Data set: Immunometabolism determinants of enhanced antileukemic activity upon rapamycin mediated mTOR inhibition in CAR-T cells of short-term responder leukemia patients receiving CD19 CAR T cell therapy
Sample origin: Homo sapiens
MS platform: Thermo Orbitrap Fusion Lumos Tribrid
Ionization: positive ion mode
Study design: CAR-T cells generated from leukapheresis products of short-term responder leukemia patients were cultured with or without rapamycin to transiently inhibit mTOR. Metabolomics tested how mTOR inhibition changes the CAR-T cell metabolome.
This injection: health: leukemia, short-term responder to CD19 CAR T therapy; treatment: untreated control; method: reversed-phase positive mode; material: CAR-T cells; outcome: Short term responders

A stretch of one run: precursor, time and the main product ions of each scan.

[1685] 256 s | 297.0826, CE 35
m/z 91.057  100, 73.047  90, 283.030  88, 281.051  54, 265.020  25, 266.999  23, 225.043  23, 76.983  6, 284.030  6, 101.878  5, 239.112  5

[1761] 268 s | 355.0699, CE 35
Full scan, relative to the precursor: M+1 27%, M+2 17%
m/z 91.057  100, 73.047  95, 286.010  23, 74.046  17, 92.057  14, 74.050  10, 285.009  10, 92.060  9, 287.007  7, 93.054  4, 75.043  4, 269.978  4

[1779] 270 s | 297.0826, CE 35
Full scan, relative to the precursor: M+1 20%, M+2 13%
m/z 283.030  100, 91.057  98, 73.047  82, 281.051  51, 266.999  25, 225.042  18, 265.020  17, 278.860  6, 144.976  5, 135.955  5, 97.122  4, 177.989  4, 61.978  4

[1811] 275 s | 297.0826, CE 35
m/z 91.057  100, 283.030  98, 73.047  87, 281.051  57, 266.999  27, 265.020  21, 225.042  19, 227.021  6, 223.991  5, 75.026  5, 111.044  5, 224.868  5, 242.230  5, 133.932  5

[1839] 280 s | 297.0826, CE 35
m/z 283.030  100, 91.057  91, 73.047  81, 281.051  52, 266.999  31, 265.019  26, 225.043  24, 83.085  5, 131.912  5, 55.054  4, 50.008  4, 49.931  4, 210.842  4, 56.081  4

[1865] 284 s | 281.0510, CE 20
m/z 146.179  100, 101.080  96, 87.121  96, 182.903  90, 46.064  85

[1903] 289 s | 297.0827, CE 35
m/z 91.057  100, 283.030  97, 73.047  82, 281.050  43, 266.999  35, 225.043  21, 265.020  16, 238.258  5, 147.963  4, 281.202  4

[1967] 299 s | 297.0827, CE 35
m/z 283.030  100, 91.057  92, 73.047  82, 281.051  58, 266.999  28, 225.043  27, 265.020  23, 229.002  10, 75.026  6, 258.827  6, 245.290  5, 214.853  5, 135.101  5, 93.037  5

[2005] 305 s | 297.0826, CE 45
m/z 91.057  100, 73.047  80, 283.030  44, 266.999  37, 265.020  14, 268.996  12, 281.051  12, 285.029  11, 225.043  10, 93.054  7, 75.043  6, 62.989  4, 130.938  4, 93.036  3

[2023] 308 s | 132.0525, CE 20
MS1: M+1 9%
m/z 104.057  100, 72.937  17, 113.963  14, 90.947  9, 86.096  4, 86.060  4, 132.052  4

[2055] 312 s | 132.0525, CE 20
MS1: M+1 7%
m/z 104.057  100, 72.937  5, 132.052  3, 113.963  3

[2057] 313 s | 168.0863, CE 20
m/z 122.087  100, 121.084  14, 133.056  4

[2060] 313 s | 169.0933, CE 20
m/z 121.084  100, 123.091  62, 122.087  18, 109.064  9, 120.992  8, 160.055  8, 41.960  6

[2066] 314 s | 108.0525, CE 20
m/z 79.054  100, 108.052  13

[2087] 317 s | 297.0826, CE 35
m/z 91.057  100, 283.030  92, 73.047  82, 281.051  59, 266.999  31, 225.043  26, 265.019  23, 227.022  7, 121.084  6, 229.002  5, 247.909  5, 210.816  4

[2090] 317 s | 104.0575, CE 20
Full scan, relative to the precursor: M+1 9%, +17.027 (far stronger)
m/z 104.057  100, 96.052  7, 95.049  4, 78.042  3, 77.038  1

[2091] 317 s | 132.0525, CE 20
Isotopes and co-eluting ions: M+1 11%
m/z 104.057  100, 132.052  4, 72.937  3

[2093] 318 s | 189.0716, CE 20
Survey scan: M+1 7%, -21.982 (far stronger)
m/z 189.071  100, 121.972  14, 43.018  9, 114.012  8, 123.022  7

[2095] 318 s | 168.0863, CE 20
m/z 122.087  100, 121.084  17, 133.055  4

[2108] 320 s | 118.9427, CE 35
m/z 82.942  100, 43.058  38, 40.026  35

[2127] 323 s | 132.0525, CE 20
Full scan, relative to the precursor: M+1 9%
m/z 104.057  100, 72.937  17, 113.963  12, 90.947  8, 132.052  3, 86.096  3

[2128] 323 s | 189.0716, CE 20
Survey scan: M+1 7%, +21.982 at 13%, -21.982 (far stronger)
m/z 121.972  100, 189.072  75, 103.962  46, 49.921  32, 82.990  29, 89.120  25, 138.000  25

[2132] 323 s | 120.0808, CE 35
m/z 103.054  100, 120.080  52, 91.054  16, 93.070  16, 78.997  11, 111.150  10, 77.038  10, 40.916  9, 58.888  8

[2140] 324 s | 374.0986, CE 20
m/z 358.068  100, 73.047  69, 91.057  58, 356.070  48, 288.007  43, 74.046  17, 75.043  16, 357.067  16, 93.054  15, 286.009  15, 287.007  14, 359.065  12, 92.057  11, 92.060  9

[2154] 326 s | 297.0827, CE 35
m/z 283.030  100, 91.057  94, 73.047  87, 281.051  57, 266.998  24, 225.043  20, 265.019  17, 165.098  5, 267.885  5, 271.866  5, 122.868  5, 78.022  4, 75.026  4, 283.961  4

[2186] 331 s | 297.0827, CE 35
m/z 283.030  100, 91.057  90, 73.046  87, 281.051  51, 225.043  22, 265.019  19, 266.998  16, 266.159  5, 230.012  4, 72.980  4

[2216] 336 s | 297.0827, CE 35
m/z 91.057  100, 283.030  95, 73.047  82, 281.051  51, 266.999  32, 225.043  20, 265.020  18, 229.002  7, 158.044  5

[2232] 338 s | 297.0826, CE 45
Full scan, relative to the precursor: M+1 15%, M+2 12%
m/z 91.057  100, 73.047  92, 283.030  52, 266.999  34, 281.051  13, 268.997  11, 265.019  11, 285.027  10, 225.043  10, 93.054  10, 75.043  6, 285.011  4, 268.981  4, 261.089  4

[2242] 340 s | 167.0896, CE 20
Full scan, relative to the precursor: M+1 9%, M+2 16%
m/z 121.084  100, 84.959  16, 149.045  4

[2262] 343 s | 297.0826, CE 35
m/z 283.030  100, 73.047  93, 91.057  87, 281.051  54, 266.999  25, 265.019  21, 225.043  19, 75.026  8, 284.031  8, 70.879  6, 202.854  5, 187.910  5, 201.893  4, 55.953  4

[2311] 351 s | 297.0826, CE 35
m/z 283.030  100, 91.057  95, 73.047  88, 281.051  54, 225.043  27, 266.999  22, 265.020  19, 284.031  6, 139.955  5, 162.899  5

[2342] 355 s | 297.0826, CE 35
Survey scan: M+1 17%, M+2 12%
m/z 91.057  100, 283.030  98, 73.047  97, 281.051  57, 266.999  32, 265.020  28, 225.043  24, 284.030  9, 75.026  6, 86.067  6, 48.023  6, 114.878  5, 57.051  5, 92.988  4

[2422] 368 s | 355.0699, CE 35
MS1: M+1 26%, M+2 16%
m/z 91.057  100, 73.047  87, 286.010  21, 92.057  15, 74.046  13, 92.060  11, 285.009  9, 74.050  8, 287.007  6, 269.978  5, 93.054  4, 75.043  4

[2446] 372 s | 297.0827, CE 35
m/z 283.030  100, 91.057  84, 73.047  83, 281.051  39, 266.999  22, 225.043  20, 265.020  20, 285.008  5, 284.030  4, 93.036  4, 50.079  4, 159.995  4, 136.126  3

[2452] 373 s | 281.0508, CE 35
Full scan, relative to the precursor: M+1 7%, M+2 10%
m/z 149.609  100, 149.619  85, 149.629  52, 149.599  52, 149.591  26, 149.580  24, 149.638  21, 130.711  21, 91.891  20, 54.098  20, 149.573  19, 279.433  18, 122.215  18, 47.992  18

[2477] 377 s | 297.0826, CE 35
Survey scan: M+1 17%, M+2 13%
m/z 283.030  100, 91.057  98, 73.047  88, 281.051  52, 266.999  22, 225.043  20, 265.019  20, 273.222  5, 284.030  5, 181.159  4, 249.178  4, 286.258  4, 63.979  4, 119.976  4

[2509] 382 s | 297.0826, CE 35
m/z 283.030  100, 73.046  98, 91.057  98, 281.050  63, 266.999  28, 225.042  24, 265.019  21, 93.036  5

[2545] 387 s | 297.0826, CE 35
m/z 91.057  100, 283.030  100, 73.047  97, 281.051  64, 266.999  29, 225.043  24, 265.020  23, 75.026  7, 284.030  6, 229.002  5, 227.022  5, 273.843  5, 120.063  5, 184.820  5

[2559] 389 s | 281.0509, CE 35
m/z 232.945  100, 160.209  96, 232.195  96, 66.881  93, 54.030  77

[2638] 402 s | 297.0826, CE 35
m/z 283.030  100, 73.047  90, 91.057  88, 281.051  47, 265.019  26, 225.043  25, 266.999  22, 284.030  7, 52.943  4, 227.021  4, 177.905  4, 261.163  4, 75.026  4, 160.808  4

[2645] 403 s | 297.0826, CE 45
m/z 91.057  100, 73.047  98, 283.030  58, 266.999  35, 268.997  13, 265.019  10, 281.050  10, 285.028  9, 93.054  9, 225.042  7, 75.043  7, 130.939  5, 92.057  4, 62.990  4

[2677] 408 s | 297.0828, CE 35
m/z 91.057  100, 73.047  82, 283.030  82, 281.050  46, 225.043  27, 266.999  26, 265.019  21, 264.212  5, 205.071  4, 106.967  4, 93.036  4, 268.209  4, 159.866  4, 75.026  4

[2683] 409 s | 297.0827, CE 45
m/z 91.057  100, 73.047  98, 283.030  54, 266.998  31, 268.996  14, 285.027  13, 265.020  12, 281.051  11, 93.054  7, 225.043  6, 75.043  5, 74.046  4, 75.026  4, 227.040  4

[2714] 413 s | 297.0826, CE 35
m/z 91.057  100, 283.030  93, 73.047  84, 281.051  64, 266.999  30, 265.020  28, 225.043  27, 284.030  5, 229.001  4, 160.208  4, 75.026  4, 272.244  4, 219.786  4

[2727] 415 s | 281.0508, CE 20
m/z 149.609  100, 149.619  96, 149.599  63, 149.638  36, 149.627  35, 149.591  27, 149.572  24, 185.400  20, 158.702  20, 63.833  19, 251.433  19, 97.359  18, 68.956  17, 109.166  17

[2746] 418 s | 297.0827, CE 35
m/z 283.030  100, 91.057  80, 73.047  79, 281.051  50, 266.999  27, 225.043  25, 265.020  21, 284.030  4, 105.070  4, 57.033  4

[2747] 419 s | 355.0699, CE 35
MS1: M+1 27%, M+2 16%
m/z 91.057  100, 73.047  83, 286.010  21, 92.057  15, 74.046  12, 92.060  10, 285.009  10, 74.050  8, 287.007  5, 93.054  4, 269.978  3, 75.043  3

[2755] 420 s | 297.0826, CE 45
m/z 91.057  100, 73.047  83, 283.030  48, 266.999  42, 265.020  11, 285.027  11, 268.996  9, 225.042  8, 281.050  8, 75.043  7, 93.054  5, 227.040  5, 74.050  4, 268.979  4

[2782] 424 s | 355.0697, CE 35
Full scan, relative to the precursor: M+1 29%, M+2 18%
m/z 91.057  100, 73.047  83, 286.010  20, 92.057  17, 74.046  12, 92.060  10, 74.050  10, 285.010  9, 93.054  5, 287.007  5, 269.979  5, 75.043  4

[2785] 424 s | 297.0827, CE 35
m/z 73.047  100, 283.030  95, 91.057  89, 281.051  52, 225.043  26, 265.019  25, 266.999  25, 75.026  5, 241.900  5, 284.031  5, 104.136  5, 222.150  4, 242.287  4, 69.070  4

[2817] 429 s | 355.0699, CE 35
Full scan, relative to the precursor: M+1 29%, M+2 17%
m/z 91.057  100, 73.047  84, 286.010  23, 92.057  17, 74.046  14, 74.050  10, 285.009  10, 92.060  9, 287.007  6, 75.043  5, 93.054  4, 268.978  3, 269.978  3

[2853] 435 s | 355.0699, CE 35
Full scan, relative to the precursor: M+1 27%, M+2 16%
m/z 91.057  100, 73.047  84, 286.010  19, 92.057  14, 74.046  13, 92.060  10, 285.009  9, 74.050  7, 287.007  6, 75.043  5, 93.054  5, 269.978  4, 75.026  3

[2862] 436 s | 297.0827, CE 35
m/z 91.057  100, 283.030  96, 73.047  91, 281.051  47, 225.043  30, 266.999  30, 265.020  27, 75.026  8, 284.030  7, 229.001  7, 109.101  5, 113.942  5, 93.037  5, 61.010  5

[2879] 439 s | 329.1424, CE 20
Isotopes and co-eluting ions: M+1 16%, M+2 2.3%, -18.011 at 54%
m/z 312.135  100, 294.125  40, 98.984  33, 168.093  32, 167.089  22, 266.130  16, 180.093  11, 121.084  6, 122.087  6, 99.120  6, 179.090  6, 176.989  5, 242.103  4, 267.266  4

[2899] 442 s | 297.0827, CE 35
m/z 91.057  100, 283.030  98, 73.047  86, 281.051  50, 266.999  28, 265.019  23, 225.042  20, 284.030  6, 75.026  5, 192.777  4, 80.083  4, 64.915  4, 154.938  3

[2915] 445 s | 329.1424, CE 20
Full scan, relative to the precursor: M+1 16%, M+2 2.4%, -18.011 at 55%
m/z 312.135  100, 98.984  41, 294.125  34, 167.089  28, 168.093  26, 266.130  16, 180.093  9, 121.084  9, 122.087  6, 313.137  6, 284.141  6, 179.089  5, 174.991  5, 269.043  4

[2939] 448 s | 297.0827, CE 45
m/z 91.057  100, 73.047  88, 283.030  54, 266.999  32, 265.019  12, 281.051  10, 268.996  9, 93.054  7, 285.027  6, 225.043  6, 93.037  5, 75.043  4, 110.869  4, 286.338  3

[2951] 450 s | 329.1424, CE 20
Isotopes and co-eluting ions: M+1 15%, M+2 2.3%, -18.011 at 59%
m/z 312.135  100, 98.984  43, 294.124  37, 168.093  32, 167.089  26, 266.130  14, 180.093  11, 121.084  9, 284.141  6, 176.989  5, 134.087  4, 133.084  4, 122.087  4, 179.089  4

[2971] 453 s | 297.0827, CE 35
m/z 91.057  100, 283.030  93, 73.047  91, 281.051  54, 266.999  35, 225.043  25, 265.020  19, 69.070  7, 192.941  6, 57.013  5, 133.834  5, 292.089  5, 93.036  5

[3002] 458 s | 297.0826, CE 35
m/z 283.030  100, 73.047  98, 91.057  97, 281.051  49, 266.999  30, 225.043  28, 265.019  24, 86.902  5, 227.023  5, 66.985  5, 76.003  5, 67.008  5, 48.950  4
